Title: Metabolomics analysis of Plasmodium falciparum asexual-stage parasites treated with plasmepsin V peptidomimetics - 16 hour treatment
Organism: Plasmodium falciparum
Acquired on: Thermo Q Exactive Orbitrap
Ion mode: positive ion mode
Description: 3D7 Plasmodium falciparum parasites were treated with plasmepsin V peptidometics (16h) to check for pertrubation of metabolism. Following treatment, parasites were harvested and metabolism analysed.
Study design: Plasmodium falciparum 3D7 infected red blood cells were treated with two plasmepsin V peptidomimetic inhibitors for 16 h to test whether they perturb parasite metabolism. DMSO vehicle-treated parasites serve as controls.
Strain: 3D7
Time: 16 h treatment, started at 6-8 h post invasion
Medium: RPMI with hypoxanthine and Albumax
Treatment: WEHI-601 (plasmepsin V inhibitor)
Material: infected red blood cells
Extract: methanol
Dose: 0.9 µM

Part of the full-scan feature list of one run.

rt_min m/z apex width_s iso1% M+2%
4.15 764.600 2.7e5 8 - -
4.15 623.492 2.7e5 6 - -
4.15 87.624 2.6e5 7 - -
4.15 714.892 2.5e5 12 - -
4.15 735.961 2.5e5 6 - -
4.15 249.157 1.9e5 14 - -
4.17 715.114 3.2e5 18 - -
4.17 734.794 2.8e5 10 - -
4.17 644.316 2.4e5 6 - -
4.17 764.034 2.0e5 11 - -
4.17 707.044 1.9e5 11 - -
4.17 711.347 1.7e5 11 - -
4.18 632.593 3.1e5 7 - -
4.18 667.119 2.6e5 8 - -
4.18 355.368 1.8e5 13 - -
4.18 778.709 1.7e5 6 - -
4.18 184.067 1.6e5 43 - -
4.20 762.506 2.5e5 8 - -
4.20 347.160 2.3e5 10 - -
4.21 705.220 2.1e5 8 - -
4.23 668.512 3.1e5 9 - -
4.23 644.590 3.1e5 10 - -
4.23 749.244 2.9e5 4 - -
4.23 666.421 2.8e5 6 - -
4.23 90.633 1.9e5 17 - -
4.23 677.551 1.7e5 13 - -
4.24 644.497 2.9e5 15 - -
4.24 744.594 2.5e5 25 - -
4.24 636.901 2.3e5 4 - -
4.24 813.547 1.8e5 46 - -
4.24 448.341 1.8e5 6 - -
4.26 668.420 2.5e5 8 - -
4.26 737.575 1.5e5 7 - -
4.27 690.561 3.2e5 19 - -
4.27 430.378 3.0e5 16 - -
4.27 728.561 2.9e5 12 - -
4.27 720.343 2.2e5 9 - -
4.27 743.534 2.0e5 6 - -
4.29 796.620 3.0e5 9 - -
4.29 209.164 2.3e5 10 - -
4.29 415.361 1.8e5 7 - -
4.29 184.075 1.7e5 53 - -
4.29 827.698 1.6e5 12 - -
4.29 331.254 1.6e5 6 - -
4.30 700.218 2.0e5 6 - -
4.30 145.122 1.6e5 5 - -
4.30 652.863 1.2e5 6 - -
4.32 627.597 2.6e5 4 - -
4.32 133.086 2.5e5 5 - -
4.32 656.132 1.5e5 9 - -
4.34 645.705 2.6e5 3 - -
4.34 87.176 2.5e5 5 - -
4.34 671.723 2.3e5 5 - -
4.34 620.483 2.2e5 5 - -
4.34 89.842 8.2e4 25 - -
4.35 839.694 2.7e5 29 - -
4.35 727.563 2.4e5 9 - -
4.35 842.716 2.2e5 19 - -
4.35 717.587 2.0e5 25 - -
4.35 508.376 2.0e5 12 - -
4.35 802.684 2.0e5 10 - -
4.35 661.526 1.9e5 6 - -
4.35 450.357 1.8e5 17 - -
4.35 89.059 1.5e5 8 - -
4.35 496.302 9.0e4 8 - -
4.35 481.313 8.3e4 6 - -
4.35 755.535 7.0e4 7 - -
4.37 568.335 3.0e5 18 - -
4.37 542.322 2.6e5 15 - -
4.37 300.289 1.8e5 15 - -
4.37 566.320 1.7e5 8 - -
4.37 667.519 1.6e5 8 - -
4.37 511.359 1.6e5 16 - -
4.37 424.864 1.3e5 7 - -
4.37 502.325 1.2e5 13 - -
4.37 791.544 8.0e4 6 - -
4.37 85.026 5.5e4 14 - -
4.37 85.028 5.4e4 9 - -
4.38 398.326 2.5e5 10 - -
4.38 723.540 1.7e5 18 - -
4.38 494.359 1.6e5 13 - -
4.38 178.086 1.3e5 14 - -
4.38 87.511 1.1e5 7 - -
4.40 540.304 2.8e5 13 - -
4.40 646.612 2.6e5 6 - -
4.40 545.342 2.4e5 13 - -
4.40 510.392 2.1e5 13 - -
4.40 286.128 1.9e5 7 - -
4.40 481.348 1.7e5 7 - -
4.40 210.112 1.6e5 16 - -
4.40 90.185 5.9e4 19 - -
4.40 252.144 5.4e4 5 - -
4.41 502.292 3.1e5 12 - -
4.41 480.308 2.8e5 14 - -
4.41 422.326 2.0e5 6 - -
4.41 252.180 1.4e5 7 - -
4.41 452.313 1.3e5 12 - -
4.41 754.530 1.2e5 5 - -
4.41 476.275 1.2e5 7 - -
4.41 844.733 1.1e5 14 - -
4.41 644.859 6.5e4 9 - -
4.41 158.154 5.6e4 11 - -
4.43 650.639 2.2e5 4 - -
4.43 667.321 1.9e5 4 - -
4.43 87.063 1.8e5 4 - -
4.43 405.165 1.8e5 7 - -
4.43 152.070 1.8e5 8 - -
4.43 156.138 1.8e5 6 - -
4.43 386.326 1.6e5 10 - -
4.43 532.337 1.5e5 8 - -
4.43 486.865 1.4e5 7 - -
4.43 478.292 1.1e5 11 - -
4.43 645.903 6.4e4 10 - -
4.44 90.633 1.7e5 10 - -
4.44 623.296 1.6e5 6 - -
4.44 504.306 7.1e4 10 - -
4.46 454.294 3.1e5 14 - -
4.46 680.427 2.3e5 7 - -
4.46 467.332 1.8e5 7 - -
4.46 310.310 1.1e5 19 - -
4.47 498.345 3.1e5 11 - -
4.47 337.115 1.9e5 9 - -
4.47 494.324 1.8e5 5 - -
4.47 270.097 1.6e5 5 - -
4.47 360.323 1.4e5 7 - -
4.47 823.559 1.4e5 13 - -
4.47 488.311 8.1e4 8 - -
4.47 255.112 7.1e4 11 - -
4.47 399.329 5.0e4 8 - -
4.49 87.063 1.6e5 10 - -
4.49 472.376 6.1e4 13 - -
4.51 372.310 3.2e5 11 - -
4.51 300.107 2.9e5 8 - -
4.51 671.616 1.8e5 12 - -
4.52 355.126 1.7e5 7 - -
4.52 90.633 1.7e5 5 - -
4.52 720.591 1.6e5 8 - -
4.52 90.406 6.7e4 26 - -
4.54 843.728 2.8e5 109 - -
4.54 87.624 1.9e5 7 - -
4.54 432.279 1.5e5 3 - -
4.54 468.343 1.3e5 5 - -
4.54 483.363 6.9e4 4 - -
4.55 630.618 1.5e5 6 - -
4.55 538.519 1.1e5 7 - -
4.55 645.403 5.5e4 6 - -
4.55 258.097 5.3e4 6 - -
4.58 717.588 1.6e5 12 - -
4.58 92.851 4.8e4 18 - -
4.60 754.572 2.0e5 8 - -
4.60 87.176 2.0e5 7 - -
4.60 269.128 1.5e5 13 - -
4.60 90.744 7.9e4 32 - -
4.61 670.610 3.0e5 26 - -
4.61 730.582 2.2e5 20 - -
4.61 154.086 2.2e5 8 - -
4.61 215.102 2.0e5 4 - -
4.61 745.554 1.9e5 13 - -
4.61 282.279 1.9e5 4 - -
4.61 90.633 1.7e5 10 - -
4.61 464.333 1.7e5 6 39 -
4.61 528.233 1.5e5 8 - -
4.61 90.520 1.5e5 4 - -
4.61 796.583 1.4e5 4 - -
4.61 173.117 7.3e4 6 - -
4.61 86.728 5.7e4 10 - -
4.61 185.117 5.4e4 10 - -
4.63 331.254 3.2e5 8 57 -
4.63 214.107 2.1e5 6 - -
4.63 388.253 1.3e5 4 - -
4.63 215.126 5.7e4 6 - -
4.63 186.076 5.7e4 8 - -
4.64 195.065 2.8e5 5 - -
4.64 113.334 2.1e5 5 - -
4.64 344.227 1.5e5 4 - -
4.64 204.087 9.1e4 5 - -
4.64 775.540 8.6e4 21 - -
4.64 810.667 8.4e4 10 - -
4.64 180.065 7.5e4 9 - -
4.64 357.282 6.2e4 15 - -
4.66 232.118 3.2e5 5 - -
4.66 200.092 2.6e5 4 - -
4.66 473.339 2.4e5 5 34 -
4.66 173.080 2.2e5 5 - -
4.66 227.676 2.0e5 4 - -
4.66 100.111 1.5e5 4 - -
4.66 455.160 1.5e5 3 - -
4.66 129.957 1.4e5 6 - -
4.66 239.149 1.3e5 4 - -
4.66 748.523 1.1e5 25 - -
4.66 392.287 6.6e4 16 - -
4.66 226.070 5.7e4 11 - -
4.68 196.097 1.7e5 14 - -
4.68 209.165 1.7e5 16 - -
4.68 371.265 1.4e5 4 - -
4.68 87.624 1.2e5 16 - -
4.68 183.101 1.1e5 6 - -
4.69 259.165 2.2e5 8 - -
4.69 827.696 1.3e5 12 - -
4.69 748.621 1.3e5 6 - -
4.69 792.551 1.0e5 12 - -
4.69 171.101 8.5e4 9 - -
4.69 172.097 4.8e4 6 - -
4.71 166.050 3.0e5 51 - -
4.71 350.267 1.8e5 11 - -
4.71 114.091 1.3e5 14 - -
4.71 355.368 1.3e5 19 - -
4.71 862.810 1.1e5 8 - -
4.71 743.537 1.0e5 11 - -
4.71 616.180 9.1e4 6 - -
4.71 840.700 8.8e4 4 - -
4.72 360.323 1.8e5 17 - -
4.72 269.099 7.1e4 8 - -
4.72 788.529 6.5e4 12 - -
4.72 87.518 6.0e4 9 - -
4.74 226.180 9.6e4 13 - -
4.74 124.087 7.4e4 4 - -
4.75 813.620 1.7e5 9 - -
4.75 790.544 1.6e5 38 - -
4.75 310.310 7.1e4 13 - -
4.75 174.112 6.4e4 7 - -
4.75 749.527 6.2e4 13 - -
4.75 772.520 4.5e4 21 - -
4.77 220.058 1.3e5 16 - -
4.77 796.617 9.4e4 9 - -
4.77 837.543 7.9e4 7 - -
4.77 538.519 7.2e4 7 - -
4.78 360.255 3.2e5 11 38 -
4.78 744.542 2.9e5 9 - -
4.78 177.127 1.8e5 131 - -
4.78 622.612 1.1e5 30 - -
4.78 828.698 7.1e4 5 - -
4.78 833.583 6.2e4 10 - -
4.78 739.506 6.2e4 9 - -
4.78 166.975 5.9e4 9 - -
4.78 835.528 5.0e4 15 - -
4.78 255.112 3.8e4 10 - -
4.80 630.617 1.1e5 34 59 -
4.82 486.866 2.7e5 175 - -
4.82 404.388 2.3e5 13 33 -
4.82 194.117 2.1e5 87 - -
4.82 781.553 1.9e5 9 - -
4.82 508.846 1.3e5 176 - -
4.82 383.330 1.3e5 24 - -
4.82 385.346 9.1e4 11 - -
4.82 592.830 8.3e4 8 - -
4.82 791.543 7.1e4 6 - -
4.82 90.744 6.7e4 9 - -
4.82 156.102 5.7e4 12 - -
4.82 138.055 3.5e4 8 - -
4.82 199.079 3.4e4 7 - -
4.82 146.081 3.3e4 8 - -
4.83 90.633 1.2e5 101 - -
4.83 161.096 9.7e4 16 - -
4.83 87.176 8.4e4 5 - -
4.83 235.080 7.6e4 12 - -
4.83 90.066 5.1e4 7 - -
4.83 620.596 5.0e4 23 - -
4.85 214.091 2.1e5 69 - -
4.85 195.102 1.8e5 175 - -
4.85 179.107 1.4e5 18 - -
4.85 647.615 9.1e4 31 - -
4.85 148.039 6.7e4 13 - -
4.85 87.511 6.7e4 16 - -
4.85 251.164 6.6e4 17 - -
4.85 155.081 6.5e4 8 - -
4.85 188.032 6.3e4 13 - -
4.85 737.579 5.5e4 11 - -
4.85 652.652 5.4e4 7 - -
4.85 87.518 5.4e4 24 - -
4.85 848.572 3.4e4 6 - -
4.86 268.104 1.1e5 52 - -
4.86 128.070 6.5e4 25 - -
4.86 158.154 4.9e4 5 - -
4.86 142.086 4.9e4 18 - -
4.86 1114.756 4.8e4 5 - -
4.86 227.139 3.6e4 10 - -
4.89 186.124 1.1e5 45 - -
4.89 844.731 1.1e5 19 - -
4.89 770.560 1.0e5 18 - -
4.89 638.571 9.0e4 12 - -
4.89 658.774 8.8e4 9 - -
4.89 393.864 7.2e4 12 - -
4.89 853.794 6.6e4 10 - -
4.91 87.176 6.9e4 16 - -
4.91 838.553 6.1e4 16 - -
4.91 276.727 3.2e4 10 - -
4.92 424.863 2.3e5 175 - -
4.92 224.128 8.4e4 48 - -
4.92 104.070 7.3e4 19 - -
4.92 357.282 6.8e4 6 - -
4.92 692.520 4.8e4 20 - -
4.92 465.886 4.6e4 13 - -
4.94 676.810 9.6e4 167 - -
4.94 87.624 8.1e4 25 - -
4.94 322.271 5.9e4 13 - -
4.94 773.585 5.0e4 18 - -
4.94 999.773 4.7e4 7 - -
4.96 746.559 2.6e5 31 - -
4.96 796.622 7.0e4 9 - -
4.96 739.508 5.6e4 6 - -
4.96 128.968 5.0e4 14 - -
4.97 612.555 8.8e4 40 - -
4.97 128.943 5.2e4 20 - -
4.97 623.616 4.9e4 20 - -
4.97 791.557 4.2e4 18 - -
4.99 744.552 2.1e5 7 - -
4.99 813.620 1.3e5 5 - -
4.99 135.101 5.4e4 6 - -
4.99 810.526 3.9e4 8 - -
5.00 86.952 8.5e4 7 - -
5.00 830.710 6.8e4 22 - -
5.00 676.658 6.4e4 28 - -
5.00 236.073 6.2e4 6 - -
5.00 90.745 5.7e4 19 - -
5.00 425.340 4.7e4 15 - -
5.02 274.934 2.7e5 164 - -
5.02 122.081 1.2e5 79 - -
5.02 640.585 7.7e4 18 - -
5.02 755.574 7.6e4 9 - -
5.02 537.874 6.4e4 26 - -
5.02 823.562 4.6e4 9 - -
5.03 786.651 1.1e5 35 - -
5.03 171.149 1.1e5 173 - -
5.03 235.921 7.6e4 95 - -
5.03 781.598 6.8e4 42 - -
5.03 132.102 4.7e4 5 - -
5.03 840.571 4.3e4 10 - -
5.03 90.066 4.0e4 15 - -
5.03 146.081 3.9e4 19 - -
5.03 315.133 3.6e4 7 - -
5.03 749.627 3.4e4 18 - -
5.03 837.614 3.3e4 8 - -
5.05 643.838 8.6e4 12 - -
5.05 720.593 6.7e4 4 - -
5.05 275.914 5.2e4 13 - -
5.05 1041.768 4.7e4 8 - -
5.05 782.769 4.6e4 15 - -
5.05 414.358 4.0e4 11 - -
5.07 212.033 7.2e4 27 - -
5.07 748.577 5.7e4 8 - -
5.07 801.811 3.7e4 9 - -
5.07 749.527 3.5e4 24 - -
5.08 506.874 5.6e4 13 - -
5.08 424.342 3.4e4 17 - -
5.10 570.846 2.3e5 175 - -
5.10 471.352 1.5e5 57 - -
5.10 946.793 1.2e5 171 - -
5.10 720.543 9.9e4 18 - -
5.10 398.884 8.3e4 131 - -
5.10 236.922 4.1e4 5 - -
5.11 442.900 2.3e5 163 - -
5.11 404.388 2.1e5 5 - -
5.11 746.568 1.9e5 8 - -
5.11 128.963 7.3e4 12 - -
5.11 86.952 6.4e4 6 - -
5.11 717.831 5.3e4 9 - -
5.11 796.582 5.0e4 12 - -
5.11 151.032 4.6e4 7 - -
5.13 118.086 2.1e5 65 - -
5.13 163.123 1.5e5 17 13 -
5.13 651.645 1.1e5 55 - -
5.13 128.972 6.7e4 7 - -
5.13 592.800 6.1e4 7 - -
5.13 773.648 4.6e4 7 - -
5.13 128.937 4.5e4 10 - -
5.14 173.078 1.1e5 43 - -
5.14 530.828 7.3e4 162 - -
5.14 284.222 6.2e4 49 - -
5.14 130.966 6.0e4 6 - -
5.14 762.508 5.6e4 8 39 -
5.14 177.091 5.1e4 6 - -
5.14 831.700 4.8e4 26 - -
5.14 145.097 4.2e4 10 - -
5.14 329.005 3.6e4 6 - -
5.16 168.123 1.2e5 50 - -
5.16 256.059 7.7e4 24 - -
5.16 672.623 6.5e4 12 - -
5.16 427.361 5.9e4 6 - -
5.18 552.809 1.6e5 173 - -
5.18 106.971 8.8e4 25 - -
5.18 803.687 4.8e4 10 - -
5.19 778.828 2.1e5 176 - -
5.21 86.952 5.4e4 14 - -
5.21 250.188 5.3e4 8 - -
5.21 948.768 4.2e4 10 - -
5.21 172.116 3.7e4 5 - -
5.22 725.558 1.2e5 43 - -
5.22 811.797 6.1e4 18 - -
5.24 315.300 3.9e4 7 - -
5.24 823.559 3.7e4 25 - -
5.25 486.837 1.4e5 171 - -
5.25 796.621 4.4e4 4 - -
5.25 128.934 3.4e4 9 - -
5.27 636.792 5.3e4 13 - -
5.27 528.888 4.4e4 29 - -
5.27 435.855 4.1e4 13 - -
5.27 185.042 4.0e4 6 - -
5.29 413.859 9.4e4 20 - -
5.29 222.112 5.5e4 61 - -
